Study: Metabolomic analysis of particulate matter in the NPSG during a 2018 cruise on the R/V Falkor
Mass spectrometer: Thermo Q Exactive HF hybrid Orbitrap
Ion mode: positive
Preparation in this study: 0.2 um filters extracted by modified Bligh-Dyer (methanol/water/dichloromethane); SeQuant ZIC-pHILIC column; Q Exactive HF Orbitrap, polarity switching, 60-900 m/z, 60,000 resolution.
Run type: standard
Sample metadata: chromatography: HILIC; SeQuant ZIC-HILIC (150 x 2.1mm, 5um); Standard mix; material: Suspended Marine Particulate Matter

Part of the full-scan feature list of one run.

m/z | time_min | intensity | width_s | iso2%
234.097 | 10.00 | 5.1e5 | 15 | -
438.568 | 10.00 | 1.7e5 | 15 | -
95.044 | 10.03 | 5.5e5 | 71 | -
293.092 | 10.06 | 1.6e5 | 13 | -
132.077 | 10.08 | 8.3e7 | 13 | -
133.074 | 10.08 | 1.1e6 | 11 | -
186.106 | 10.08 | 7.4e5 | 13 | -
114.066 | 10.08 | 6.3e5 | 12 | -
314.997 | 10.08 | 2.4e5 | 309 | -
437.560 | 10.08 | 1.5e5 | 17 | -
229.088 | 10.08 | 1.0e5 | 11 | -
230.096 | 10.09 | 7.2e6 | 13 | 4
90.055 | 10.09 | 2.5e6 | 13 | -
166.046 | 10.09 | 1.2e6 | 541 | -
83.015 | 10.09 | 5.8e5 | 580 | -
245.107 | 10.09 | 2.2e5 | 13 | -
854.159 | 10.09 | 1.5e5 | 28 | -
127.033 | 10.09 | 1.1e5 | 13 | -
110.072 | 10.11 | 1.8e6 | 20 | -
82.538 | 10.11 | 6.7e5 | 74 | -
194.077 | 10.11 | 1.6e5 | 11 | -
219.073 | 10.11 | 1.1e5 | 16 | -
156.077 | 10.12 | 4.7e6 | 18 | -
86.061 | 10.12 | 1.0e6 | 13 | -
132.066 | 10.14 | 9.8e6 | 13 | -
165.071 | 10.14 | 4.6e5 | 337 | -
72.081 | 10.14 | 2.3e5 | 13 | -
114.055 | 10.14 | 1.7e5 | 12 | -
93.045 | 10.14 | 1.2e5 | 18 | -
126.041 | 10.15 | 3.1e5 | 501 | -
236.088 | 10.15 | 1.9e5 | 10 | -
95.061 | 10.15 | 1.5e5 | 29 | -
68.050 | 10.17 | 1.5e5 | 12 | -
95.049 | 10.17 | 1.1e5 | 12 | -
111.075 | 10.18 | 1.0e5 | 18 | -
258.110 | 10.24 | 1.6e7 | 13 | 1
321.106 | 10.24 | 2.3e5 | 13 | -
270.011 | 10.26 | 1.4e5 | 317 | -
104.107 | 10.27 | 5.9e5 | 14 | -
97.065 | 10.32 | 5.9e5 | 502 | -
185.026 | 10.35 | 1.0e5 | 279 | -
312.104 | 10.44 | 1.6e5 | 13 | -
74.061 | 10.47 | 4.8e5 | 20 | -
201.039 | 10.47 | 1.8e5 | 359 | -
120.066 | 10.48 | 3.8e6 | 15 | -
290.135 | 10.48 | 2.1e6 | 14 | -
183.062 | 10.48 | 1.1e5 | 14 | -
318.112 | 10.54 | 1.1e5 | 361 | -
279.083 | 10.56 | 1.0e5 | 16 | -
199.041 | 10.57 | 5.7e5 | 439 | -
210.072 | 10.63 | 1.4e5 | 14 | -
147.076 | 10.65 | 5.8e6 | 15 | -
130.050 | 10.65 | 3.5e6 | 15 | -
84.045 | 10.65 | 8.3e5 | 14 | -
258.127 | 10.65 | 2.1e5 | 19 | -
73.532 | 10.66 | 1.8e5 | 438 | -
95.049 | 10.66 | 1.1e5 | 13 | -
365.093 | 10.71 | 1.9e5 | 11 | -
360.150 | 10.72 | 7.5e5 | 12 | -
365.106 | 10.72 | 1.1e5 | 11 | -
102.022 | 10.74 | 4.3e5 | 54 | -
396.970 | 10.77 | 1.3e5 | 269 | -
133.061 | 10.81 | 6.7e5 | 16 | -
196.057 | 10.83 | 1.2e5 | 14 | -
104.071 | 10.84 | 1.3e7 | 13 | -
354.051 | 10.84 | 1.7e5 | 12 | -
167.067 | 10.84 | 1.3e5 | 170 | -
87.045 | 10.86 | 2.3e6 | 12 | -
69.034 | 10.86 | 3.5e5 | 11 | -
80.050 | 10.86 | 1.6e5 | 15 | -
86.061 | 10.87 | 2.3e6 | 13 | -
94.546 | 10.87 | 4.3e5 | 76 | -
182.045 | 10.90 | 1.2e5 | 69 | -
189.123 | 10.96 | 1.4e5 | 14 | -
140.004 | 11.04 | 8.8e5 | 602 | -
180.062 | 11.06 | 1.5e5 | 13 | -
76.040 | 11.07 | 1.7e5 | 13 | -
345.078 | 11.12 | 2.0e6 | 17 | 5
106.050 | 11.12 | 5.8e5 | 9 | -
122.072 | 11.12 | 1.8e5 | 19 | -
408.074 | 11.13 | 1.1e5 | 14 | -
140.082 | 11.15 | 2.1e5 | 9 | -
227.018 | 11.16 | 2.7e5 | 348 | -
84.012 | 11.18 | 7.0e5 | 799 | -
102.022 | 11.18 | 4.3e5 | 23 | -
125.020 | 11.18 | 1.5e5 | 496 | -
63.064 | 11.19 | 1.9e5 | 810 | -
82.014 | 11.22 | 3.7e6 | 800 | -
106.112 | 11.22 | 1.2e5 | 15 | -
130.050 | 11.24 | 3.1e6 | 14 | -
84.045 | 11.24 | 9.2e5 | 14 | -
172.060 | 11.24 | 6.1e5 | 12 | -
157.980 | 11.24 | 1.1e5 | 348 | -
190.071 | 11.25 | 4.6e6 | 12 | -
313.000 | 11.25 | 7.6e5 | 344 | -
104.107 | 11.27 | 5.4e7 | 16 | -
225.021 | 11.27 | 9.5e5 | 672 | -
197.008 | 11.27 | 7.1e5 | 330 | -
271.008 | 11.27 | 1.4e5 | 184 | -
125.038 | 11.28 | 6.4e6 | 835 | -
124.041 | 11.28 | 5.5e6 | 836 | 1
181.031 | 11.28 | 4.4e6 | 375 | -
105.111 | 11.28 | 3.0e6 | 16 | -
183.028 | 11.28 | 1.3e6 | 372 | -
182.031 | 11.28 | 1.0e6 | 372 | -
239.021 | 11.28 | 7.4e5 | 375 | -
131.053 | 11.28 | 1.7e5 | 14 | -
60.082 | 11.28 | 1.1e5 | 17 | -
164.067 | 11.30 | 1.4e7 | 371 | 15
94.046 | 11.30 | 3.7e6 | 907 | -
269.011 | 11.30 | 4.5e5 | 437 | -
102.055 | 11.31 | 1.3e5 | 20 | -
140.021 | 11.31 | 1.2e5 | 275 | -
123.040 | 11.32 | 4.4e7 | 835 | -
241.019 | 11.32 | 3.4e5 | 356 | -
240.022 | 11.32 | 2.9e5 | 329 | -
308.091 | 11.36 | 7.5e5 | 16 | -
70.066 | 11.37 | 1.3e5 | 20 | -
176.103 | 11.39 | 3.1e6 | 13 | -
159.076 | 11.39 | 2.2e6 | 13 | -
113.071 | 11.39 | 3.4e5 | 13 | -
232.154 | 11.39 | 2.1e5 | 5 | -
140.082 | 11.39 | 1.7e5 | 23 | -
115.087 | 11.39 | 1.6e5 | 18 | -
124.004 | 11.39 | 1.6e5 | 10 | -
223.987 | 11.39 | 1.3e5 | 5 | -
64.016 | 11.39 | 1.2e5 | 5 | -
163.033 | 11.39 | 1.1e5 | 5 | -
96.958 | 11.39 | 1.0e5 | 14 | -
148.060 | 11.40 | 1.3e6 | 14 | -
142.002 | 11.40 | 2.6e5 | 455 | -
239.099 | 11.40 | 1.5e5 | 14 | -
224.037 | 11.40 | 1.0e5 | 191 | -
166.071 | 11.43 | 1.6e5 | 307 | -
156.983 | 11.48 | 1.1e5 | 309 | -
399.145 | 11.54 | 7.3e5 | 18 | -
198.040 | 11.58 | 3.8e5 | 69 | -
200.042 | 11.58 | 1.6e5 | 277 | -
140.082 | 11.58 | 1.0e5 | 31 | -
92.037 | 11.63 | 6.3e5 | 167 | -
244.111 | 11.67 | 1.6e6 | 30 | -
355.074 | 11.67 | 5.9e5 | 22 | -
134.045 | 11.67 | 4.0e5 | 13 | -
118.065 | 11.75 | 6.4e5 | 70 | -
247.003 | 11.75 | 1.4e5 | 15 | -
168.029 | 11.76 | 1.0e7 | 17 | 1
155.982 | 11.76 | 7.2e5 | 616 | -
94.029 | 11.76 | 4.2e5 | 15 | -
84.045 | 11.76 | 3.8e5 | 12 | -
112.040 | 11.76 | 3.5e5 | 13 | -
176.055 | 11.78 | 3.9e6 | 11 | -
163.050 | 11.78 | 7.1e5 | 15 | -
76.040 | 11.78 | 2.9e5 | 12 | -
288.029 | 11.78 | 2.0e5 | 15 | -
140.034 | 11.78 | 2.0e5 | 14 | -
117.045 | 11.78 | 2.0e5 | 15 | -
239.051 | 11.78 | 1.6e5 | 11 | -
135.055 | 11.78 | 1.1e5 | 14 | -
158.045 | 11.79 | 1.3e6 | 12 | -
136.043 | 11.84 | 1.2e5 | 14 | -
269.062 | 11.85 | 4.2e5 | 17 | -
332.058 | 11.85 | 1.0e5 | 15 | -
139.018 | 11.87 | 2.5e6 | 400 | -
199.006 | 11.87 | 1.1e5 | 181 | -
240.998 | 11.87 | 1.0e5 | 196 | -
97.992 | 11.88 | 2.6e6 | 763 | -
102.034 | 11.90 | 2.1e5 | 413 | -
123.117 | 11.90 | 1.2e5 | 15 | -
142.052 | 11.93 | 8.4e5 | 799 | -
122.968 | 11.93 | 1.2e5 | 33 | -
123.117 | 11.94 | 1.1e5 | 105 | -
143.048 | 11.97 | 1.0e6 | 824 | -
94.546 | 11.99 | 4.2e5 | 75 | -
142.054 | 11.99 | 2.7e5 | 799 | -
247.048 | 12.02 | 1.4e5 | 56 | -
241.031 | 12.18 | 3.4e5 | 14 | -
231.983 | 12.20 | 2.1e5 | 330 | -
94.546 | 12.26 | 4.1e5 | 60 | -
141.051 | 12.32 | 6.5e6 | 834 | -
868.139 | 12.41 | 9.9e4 | 24 | -
165.051 | 12.49 | 3.3e5 | 310 | -
367.094 | 12.49 | 2.2e5 | 33 | -
157.170 | 12.52 | 2.2e5 | 69 | -
116.002 | 12.55 | 2.0e5 | 679 | -
309.041 | 12.58 | 1.6e5 | 58 | -
60.064 | 12.58 | 1.1e5 | 71 | -
95.050 | 12.73 | 1.0e5 | 11 | -
174.113 | 12.79 | 1.4e5 | 18 | -
173.993 | 12.79 | 1.2e5 | 580 | -
190.956 | 12.87 | 1.1e5 | 551 | -
180.044 | 13.00 | 1.8e5 | 260 | -
98.985 | 13.00 | 1.5e5 | 33 | -
291.130 | 13.17 | 9.0e5 | 14 | -
94.546 | 13.17 | 3.8e5 | 119 | -
354.126 | 13.18 | 9.8e4 | 13 | -
95.044 | 13.29 | 5.0e5 | 85 | -
116.989 | 13.44 | 1.3e5 | 17 | -
244.024 | 13.93 | 2.1e5 | 36 | -
202.997 | 13.94 | 3.3e5 | 37 | -
123.117 | 13.96 | 1.1e5 | 36 | -
92.037 | 14.26 | 4.9e5 | 219 | -
195.025 | 14.43 | 2.0e5 | 23 | -
95.050 | 14.52 | 1.1e5 | 51 | -
132.966 | 14.79 | 1.1e5 | 148 | -
72.081 | 14.85 | 2.4e5 | 17 | -
95.050 | 14.91 | 1.0e5 | 23 | -
216.005 | 14.99 | 1.3e5 | 188 | -
103.956 | 15.01 | 1.3e5 | 534 | -
94.546 | 15.07 | 3.0e5 | 13 | -
158.015 | 15.10 | 7.0e5 | 760 | -
123.117 | 15.10 | 1.2e5 | 250 | -
121.966 | 15.25 | 1.3e5 | 487 | -
116.071 | 15.31 | 4.1e5 | 28 | -
116.989 | 15.31 | 1.5e5 | 54 | -
115.087 | 15.31 | 1.4e5 | 27 | -
70.066 | 15.31 | 1.2e5 | 27 | -
133.097 | 15.32 | 6.2e5 | 22 | -
114.956 | 15.32 | 1.8e5 | 194 | -
61.040 | 15.39 | 8.3e5 | 524 | -
128.071 | 15.39 | 1.0e5 | 30 | -
95.050 | 15.40 | 1.1e5 | 5 | -
134.999 | 15.40 | 1.0e5 | 115 | -
163.108 | 15.42 | 2.9e5 | 25 | -
94.546 | 15.45 | 3.2e5 | 35 | -
95.044 | 15.46 | 4.5e5 | 239 | -
95.050 | 15.72 | 1.1e5 | 11 | -
95.050 | 15.84 | 1.1e5 | 8 | -
160.013 | 15.86 | 2.0e5 | 744 | -
95.050 | 16.06 | 1.2e5 | 10 | -
159.016 | 16.24 | 1.8e5 | 732 | -
95.050 | 16.31 | 1.1e5 | 20 | -
130.086 | 16.89 | 2.6e5 | 32 | -
147.113 | 16.98 | 3.4e5 | 23 | -
94.546 | 17.03 | 3.1e5 | 154 | -
175.119 | 17.61 | 2.2e6 | 23 | -
95.050 | 17.91 | 1.0e5 | 30 | -
92.037 | 17.99 | 3.0e5 | 23 | -
95.050 | 18.22 | 1.0e5 | 36 | -
94.547 | 18.29 | 2.7e5 | 33 | -
92.037 | 18.39 | 3.4e5 | 196 | -
94.546 | 18.39 | 3.0e5 | 58 | -
95.044 | 18.58 | 3.8e5 | 26 | -
95.050 | 18.84 | 1.1e5 | 15 | -
118.035 | 19.21 | 3.9e5 | 439 | -
95.044 | 19.38 | 3.6e5 | 48 | -
95.044 | 19.61 | 3.8e5 | 64 | -
139.123 | 19.67 | 1.4e5 | 612 | -
95.050 | 19.67 | 1.1e5 | 42 | -
94.546 | 19.79 | 3.2e5 | 141 | -
118.035 | 19.80 | 4.0e5 | 58 | -
163.033 | 19.94 | 1.1e5 | 65 | -
124.004 | 19.96 | 2.2e5 | 127 | -
95.050 | 19.97 | 1.2e5 | 19 | -
94.547 | 20.10 | 1.9e5 | 139 | -
122.007 | 20.13 | 1.5e6 | 128 | -
128.954 | 20.13 | 4.0e5 | 54 | -
186.944 | 20.13 | 2.7e5 | 56 | -
219.989 | 20.13 | 1.4e5 | 123 | -
120.973 | 20.14 | 4.0e5 | 115 | -
244.935 | 20.14 | 1.6e5 | 63 | -
96.958 | 20.14 | 1.5e5 | 128 | -
95.050 | 20.14 | 1.0e5 | 25 | -
178.963 | 20.17 | 1.1e5 | 120 | -
302.925 | 20.19 | 1.1e5 | 74 | -
236.953 | 20.20 | 1.7e5 | 127 | -
272.970 | 20.22 | 1.1e5 | 86 | -
62.982 | 20.32 | 2.5e5 | 58 | -
221.023 | 20.39 | 1.0e5 | 154 | -
95.050 | 20.63 | 1.1e5 | 15 | -
101.026 | 20.65 | 5.2e5 | 106 | -
100.025 | 20.74 | 3.8e6 | 680 | 16
140.004 | 20.74 | 5.5e5 | 68 | -
118.035 | 20.74 | 4.7e5 | 55 | -
143.030 | 20.74 | 2.3e5 | 259 | -
95.044 | 20.92 | 3.7e5 | 52 | -
95.050 | 20.98 | 1.2e5 | 17 | -
124.038 | 21.12 | 1.7e5 | 79 | -
95.050 | 21.12 | 1.2e5 | 8 | -
75.100 | 21.20 | 1.6e5 | 701 | -
85.077 | 21.24 | 1.1e5 | 7 | -
239.985 | 21.44 | 1.2e5 | 312 | -
118.123 | 21.46 | 4.5e5 | 1042 | -
237.987 | 21.46 | 3.0e5 | 310 | -
238.988 | 21.46 | 1.2e5 | 193 | -
118.035 | 21.49 | 4.4e5 | 16 | -
151.098 | 21.52 | 2.0e6 | 3 | -
82.538 | 21.52 | 1.4e6 | 11 | -
83.536 | 21.52 | 1.9e5 | 24 | -
116.989 | 21.52 | 1.6e5 | 4 | -
190.109 | 21.52 | 1.5e5 | 5 | -
85.077 | 21.53 | 1.7e7 | 5 | -
103.087 | 21.53 | 1.1e7 | 4 | -
111.092 | 21.53 | 9.9e6 | 4 | 3
128.118 | 21.53 | 6.3e6 | 3 | -
112.087 | 21.53 | 6.0e6 | 4 | -
126.103 | 21.53 | 5.1e6 | 3 | -
97.077 | 21.53 | 3.1e6 | 4 | -
140.082 | 21.53 | 2.5e6 | 4 | -
130.098 | 21.53 | 2.1e6 | 4 | -
142.098 | 21.53 | 2.0e6 | 3 | -
122.072 | 21.53 | 1.7e6 | 4 | -
109.076 | 21.53 | 1.6e6 | 4 | -
110.072 | 21.53 | 1.4e6 | 4 | -
114.103 | 21.53 | 9.9e5 | 3 | -
139.098 | 21.53 | 9.7e5 | 3 | -
167.129 | 21.53 | 8.7e5 | 3 | -
165.114 | 21.53 | 7.5e5 | 5 | -
138.103 | 21.53 | 6.8e5 | 3 | -
150.103 | 21.53 | 6.7e5 | 3 | -
152.118 | 21.53 | 6.0e5 | 3 | -
140.118 | 21.53 | 6.0e5 | 3 | -
169.145 | 21.53 | 5.5e5 | 3 | -
169.108 | 21.53 | 5.2e5 | 3 | -
96.081 | 21.53 | 4.8e5 | 4 | -
136.087 | 21.53 | 4.6e5 | 3 | -
163.098 | 21.53 | 4.5e5 | 3 | -
181.108 | 21.53 | 4.5e5 | 3 | -
183.124 | 21.53 | 4.1e5 | 3 | -
96.056 | 21.53 | 4.0e5 | 5 | -
171.124 | 21.53 | 3.3e5 | 3 | -
141.077 | 21.53 | 3.1e5 | 4 | -
141.114 | 21.53 | 2.9e5 | 3 | -
135.077 | 21.53 | 2.8e5 | 3 | -
125.108 | 21.53 | 2.7e5 | 4 | -
82.066 | 21.53 | 2.7e5 | 3 | -
142.134 | 21.53 | 2.6e5 | 3 | -
183.088 | 21.53 | 2.5e5 | 4 | -
179.129 | 21.53 | 2.2e5 | 5 | -
173.140 | 21.53 | 2.1e5 | 4 | -
165.077 | 21.53 | 2.1e5 | 3 | -
123.092 | 21.53 | 1.7e5 | 4 | -
191.129 | 21.53 | 1.5e5 | 3 | -
98.097 | 21.53 | 1.4e5 | 4 | -
83.038 | 21.53 | 1.4e5 | 11 | -
194.104 | 21.53 | 1.3e5 | 3 | -
177.114 | 21.53 | 1.3e5 | 4 | -
208.119 | 21.53 | 1.3e5 | 4 | -
148.087 | 21.53 | 1.2e5 | 3 | -
210.135 | 21.53 | 1.2e5 | 5 | -
121.076 | 21.53 | 1.1e5 | 3 | -
204.124 | 21.53 | 1.0e5 | 5 | -
87.092 | 21.55 | 2.5e7 | 3 | -
101.071 | 21.55 | 1.4e7 | 4 | -
73.077 | 21.55 | 3.8e6 | 4 | -
75.056 | 21.55 | 2.8e6 | 4 | -
70.066 | 21.55 | 2.6e6 | 3 | -
100.087 | 21.55 | 2.3e6 | 3 | -
115.087 | 21.55 | 2.0e6 | 4 | -
127.087 | 21.55 | 1.6e6 | 3 | -
99.092 | 21.55 | 1.6e6 | 4 | -
113.108 | 21.55 | 1.5e6 | 3 | -
144.113 | 21.55 | 1.3e6 | 3 | -
88.076 | 21.55 | 1.3e6 | 4 | -
116.082 | 21.55 | 1.2e6 | 4 | -
86.061 | 21.55 | 9.0e5 | 3 | -
155.093 | 21.55 | 8.8e5 | 4 | -
129.102 | 21.55 | 8.8e5 | 3 | -
158.093 | 21.55 | 7.7e5 | 3 | -
154.098 | 21.55 | 7.6e5 | 4 | -
117.103 | 21.55 | 7.5e5 | 3 | -
146.093 | 21.55 | 6.0e5 | 4 | -
160.108 | 21.55 | 5.7e5 | 3 | -
145.097 | 21.55 | 4.7e5 | 3 | -
156.113 | 21.55 | 4.6e5 | 3 | -
154.134 | 21.55 | 4.6e5 | 3 | -
168.113 | 21.55 | 4.1e5 | 3 | -
86.072 | 21.55 | 3.4e5 | 4 | -
130.134 | 21.55 | 3.4e5 | 3 | -
90.055 | 21.55 | 2.8e5 | 5 | -
172.108 | 21.55 | 2.7e5 | 4 | -
158.129 | 21.55 | 2.7e5 | 3 | -
157.108 | 21.55 | 2.7e5 | 4 | -
171.088 | 21.55 | 2.4e5 | 4 | -
199.119 | 21.55 | 2.2e5 | 4 | -
118.061 | 21.55 | 2.1e5 | 4 | -
143.093 | 21.55 | 2.0e5 | 4 | -
139.087 | 21.55 | 1.7e5 | 3 | -
195.124 | 21.55 | 1.6e5 | 4 | -
133.097 | 21.55 | 1.4e5 | 3 | -
187.119 | 21.55 | 1.4e5 | 3 | -
76.076 | 21.55 | 1.4e5 | 3 | -
197.140 | 21.55 | 1.3e5 | 5 | -
102.103 | 21.55 | 1.2e5 | 3 | -
146.129 | 21.55 | 1.2e5 | 4 | -
182.104 | 21.55 | 1.1e5 | 5 | -
71.030 | 21.55 | 1.1e5 | 5 | -
207.124 | 21.55 | 1.0e5 | 3 | -
